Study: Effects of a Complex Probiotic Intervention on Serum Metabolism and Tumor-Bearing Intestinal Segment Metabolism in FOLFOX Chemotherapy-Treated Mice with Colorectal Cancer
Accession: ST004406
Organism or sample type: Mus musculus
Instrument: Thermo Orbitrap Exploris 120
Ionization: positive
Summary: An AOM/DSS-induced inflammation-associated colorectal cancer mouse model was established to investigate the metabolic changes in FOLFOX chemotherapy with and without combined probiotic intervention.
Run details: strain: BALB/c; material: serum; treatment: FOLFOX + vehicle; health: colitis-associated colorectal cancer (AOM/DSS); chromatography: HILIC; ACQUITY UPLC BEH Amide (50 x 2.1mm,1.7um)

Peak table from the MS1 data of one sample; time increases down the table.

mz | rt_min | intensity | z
793.555 | 0.31 | 1.3e6 | -
773.623 | 0.31 | 9.4e5 | -
828.605 | 0.31 | 8.0e5 | -
90.403 | 0.31 | 8.0e5 | -
81.731 | 0.31 | 6.5e5 | -
752.559 | 0.32 | 3.0e6 | 1
776.559 | 0.32 | 2.6e6 | 1
87.624 | 0.32 | 2.5e6 | -
87.736 | 0.32 | 1.4e6 | -
780.588 | 0.32 | 1.3e6 | 1
821.530 | 0.32 | 1.3e6 | -
833.649 | 0.32 | 1.3e6 | -
720.589 | 0.32 | 1.2e6 | -
794.566 | 0.32 | 1.1e6 | 1
840.641 | 0.32 | 8.8e5 | -
774.636 | 0.32 | 7.5e5 | -
802.670 | 0.32 | 7.4e5 | -
251.185 | 0.33 | 2.5e6 | 1
757.622 | 0.33 | 1.8e6 | -
803.601 | 0.33 | 1.5e6 | 1
309.227 | 0.33 | 1.4e6 | -
727.575 | 0.33 | 1.3e6 | -
717.591 | 0.33 | 1.2e6 | -
835.659 | 0.33 | 9.0e5 | -
755.609 | 0.33 | 7.1e5 | -
89.738 | 0.33 | 6.1e5 | -
140.002 | 0.33 | 6.1e5 | -
90.186 | 0.33 | 5.5e5 | -
842.662 | 0.33 | 5.2e5 | -
140.118 | 0.33 | 5.2e5 | -
77.951 | 0.33 | 2.6e5 | -
689.559 | 0.34 | 2.5e6 | 1
799.670 | 0.34 | 2.1e6 | -
725.559 | 0.34 | 1.6e6 | 1
78.287 | 0.34 | 1.5e6 | -
741.530 | 0.34 | 1.3e6 | 1
259.151 | 0.34 | 1.2e6 | -
900.800 | 0.34 | 1.1e6 | -
90.410 | 0.34 | 8.8e5 | -
583.280 | 0.34 | 8.2e5 | -
426.358 | 0.34 | 8.2e5 | -
273.167 | 0.34 | 7.1e5 | -
81.290 | 0.34 | 5.1e5 | -
186.149 | 0.34 | 4.3e5 | -
90.521 | 0.34 | 4.3e5 | -
829.618 | 0.34 | 4.1e5 | -
902.814 | 0.34 | 3.9e5 | -
745.626 | 0.34 | 3.8e5 | -
86.096 | 0.35 | 1.5e6 | -
177.039 | 0.35 | 1.1e6 | -
874.785 | 0.35 | 8.5e5 | 1
437.374 | 0.35 | 5.0e5 | -
435.394 | 0.35 | 4.3e5 | -
239.091 | 0.35 | 2.8e5 | -
777.233 | 0.35 | 2.3e5 | -
172.133 | 0.37 | 1.7e6 | -
295.211 | 0.37 | 9.5e5 | -
193.143 | 0.37 | 9.5e5 | -
216.196 | 0.37 | 5.2e5 | -
446.399 | 0.37 | 3.2e5 | -
703.214 | 0.37 | 2.6e5 | -
215.125 | 0.37 | 2.6e5 | -
300.290 | 0.37 | 2.2e5 | -
850.251 | 0.37 | 1.9e5 | -
114.066 | 0.38 | 9.9e5 | -
99.092 | 0.38 | 9.8e5 | -
166.050 | 0.38 | 8.8e5 | -
419.243 | 0.38 | 6.6e5 | -
90.091 | 0.38 | 5.2e5 | -
99.055 | 0.38 | 4.3e5 | -
132.102 | 0.38 | 4.0e5 | -
225.076 | 0.38 | 3.8e5 | -
288.253 | 0.38 | 3.2e5 | -
628.500 | 0.38 | 3.0e5 | -
438.378 | 0.38 | 3.0e5 | -
87.055 | 0.38 | 2.6e5 | -
611.185 | 0.38 | 2.2e5 | -
629.196 | 0.38 | 2.2e5 | -
346.168 | 0.39 | 2.8e6 | -
381.311 | 0.39 | 2.5e6 | -
255.065 | 0.39 | 2.2e6 | -
179.128 | 0.39 | 2.1e6 | -
245.136 | 0.39 | 1.6e6 | -
466.353 | 0.39 | 1.4e6 | -
137.071 | 0.39 | 1.3e6 | -
157.076 | 0.39 | 1.2e6 | -
186.222 | 0.39 | 1.0e6 | -
147.055 | 0.39 | 8.7e5 | -
103.075 | 0.39 | 8.3e5 | -
316.145 | 0.39 | 8.2e5 | -
298.222 | 0.39 | 8.1e5 | -
269.128 | 0.39 | 7.9e5 | -
148.039 | 0.39 | 7.8e5 | -
347.258 | 0.39 | 7.4e5 | -
132.044 | 0.39 | 6.5e5 | -
433.331 | 0.39 | 3.8e5 | -
314.129 | 0.39 | 3.7e5 | -
168.068 | 0.39 | 3.7e5 | -
570.457 | 0.39 | 3.7e5 | -
658.510 | 0.39 | 3.5e5 | -
161.117 | 0.39 | 3.4e5 | -
684.203 | 0.39 | 3.2e5 | -
147.102 | 0.39 | 3.1e5 | -
526.431 | 0.39 | 3.0e5 | -
482.405 | 0.39 | 3.0e5 | -
294.242 | 0.39 | 2.9e5 | -
144.102 | 0.39 | 2.8e5 | -
540.447 | 0.39 | 2.7e5 | -
496.421 | 0.39 | 2.1e5 | -
235.108 | 0.39 | 1.8e5 | -
189.149 | 0.40 | 3.1e6 | -
171.138 | 0.40 | 3.1e6 | -
187.144 | 0.40 | 2.4e6 | -
117.102 | 0.40 | 2.3e6 | -
364.285 | 0.40 | 2.2e6 | -
88.076 | 0.40 | 1.7e6 | -
146.060 | 0.40 | 1.2e6 | -
345.243 | 0.40 | 1.1e6 | -
219.076 | 0.40 | 9.9e5 | -
172.087 | 0.40 | 9.7e5 | -
321.242 | 0.40 | 9.4e5 | -
114.091 | 0.40 | 9.1e5 | -
174.091 | 0.40 | 8.7e5 | -
212.164 | 0.40 | 7.4e5 | -
159.092 | 0.40 | 5.6e5 | -
187.087 | 0.40 | 4.8e5 | -
268.212 | 0.40 | 4.4e5 | -
430.377 | 0.40 | 4.1e5 | -
614.484 | 0.40 | 3.8e5 | -
369.351 | 0.40 | 2.7e5 | -
267.180 | 0.41 | 2.9e6 | -
277.216 | 0.41 | 1.9e6 | -
295.227 | 0.41 | 1.9e6 | -
172.063 | 0.41 | 1.5e6 | -
231.120 | 0.41 | 1.4e6 | -
220.108 | 0.41 | 1.2e6 | -
284.207 | 0.41 | 1.1e6 | -
174.055 | 0.41 | 9.7e5 | -
129.102 | 0.41 | 8.1e5 | -
221.092 | 0.42 | 2.4e6 | -
174.149 | 0.42 | 1.9e6 | -
627.535 | 0.42 | 1.7e6 | -
165.112 | 0.42 | 1.7e6 | -
904.584 | 0.42 | 1.5e6 | -
279.232 | 0.42 | 9.2e5 | -
359.151 | 0.42 | 8.8e5 | -
253.164 | 0.42 | 6.7e5 | -
254.196 | 0.42 | 6.4e5 | -
185.071 | 0.42 | 5.1e5 | -
329.139 | 0.42 | 3.8e5 | -
333.206 | 0.42 | 2.7e5 | -
100.076 | 0.43 | 3.2e6 | -
317.211 | 0.43 | 1.4e6 | -
335.221 | 0.43 | 9.8e5 | -
833.655 | 0.43 | 7.6e5 | -
325.145 | 0.43 | 7.4e5 | -
207.076 | 0.43 | 6.7e5 | -
233.092 | 0.43 | 6.7e5 | -
382.295 | 0.43 | 5.3e5 | -
205.097 | 0.43 | 2.4e5 | -
738.530 | 0.44 | 2.8e6 | 1
858.572 | 0.44 | 2.3e6 | 1
87.512 | 0.44 | 1.9e6 | -
281.175 | 0.44 | 1.8e6 | -
990.703 | 0.44 | 1.3e6 | 1
783.640 | 0.44 | 1.1e6 | -
768.553 | 0.44 | 1.1e6 | -
862.600 | 0.44 | 8.7e5 | -
122.081 | 0.44 | 6.1e5 | -
237.149 | 0.44 | 4.9e5 | -
145.076 | 0.44 | 4.0e5 | -
299.200 | 0.44 | 3.0e5 | -
884.568 | 0.44 | 2.0e5 | -
805.624 | 0.45 | 3.1e6 | -
240.180 | 0.45 | 2.9e6 | -
78.175 | 0.45 | 2.4e6 | -
334.295 | 0.45 | 2.1e6 | -
689.559 | 0.45 | 1.6e6 | 1
799.670 | 0.45 | 1.5e6 | -
89.060 | 0.45 | 1.5e6 | -
757.624 | 0.45 | 1.1e6 | -
78.287 | 0.45 | 9.9e5 | -
233.079 | 0.45 | 9.3e5 | -
188.066 | 0.45 | 8.4e5 | -
212.149 | 0.45 | 8.3e5 | -
133.086 | 0.45 | 7.6e5 | -
170.071 | 0.45 | 7.5e5 | -
745.630 | 0.45 | 7.4e5 | -
426.358 | 0.45 | 7.2e5 | -
168.123 | 0.45 | 7.0e5 | -
554.405 | 0.45 | 3.1e5 | -
734.617 | 0.45 | 3.0e5 | -
89.738 | 0.45 | 2.8e5 | -
253.143 | 0.46 | 2.5e6 | -
90.067 | 0.46 | 1.7e6 | -
256.175 | 0.46 | 1.5e6 | -
173.078 | 0.46 | 9.4e5 | -
261.131 | 0.46 | 7.8e5 | -
284.207 | 0.46 | 7.6e5 | -
118.086 | 0.46 | 7.5e5 | -
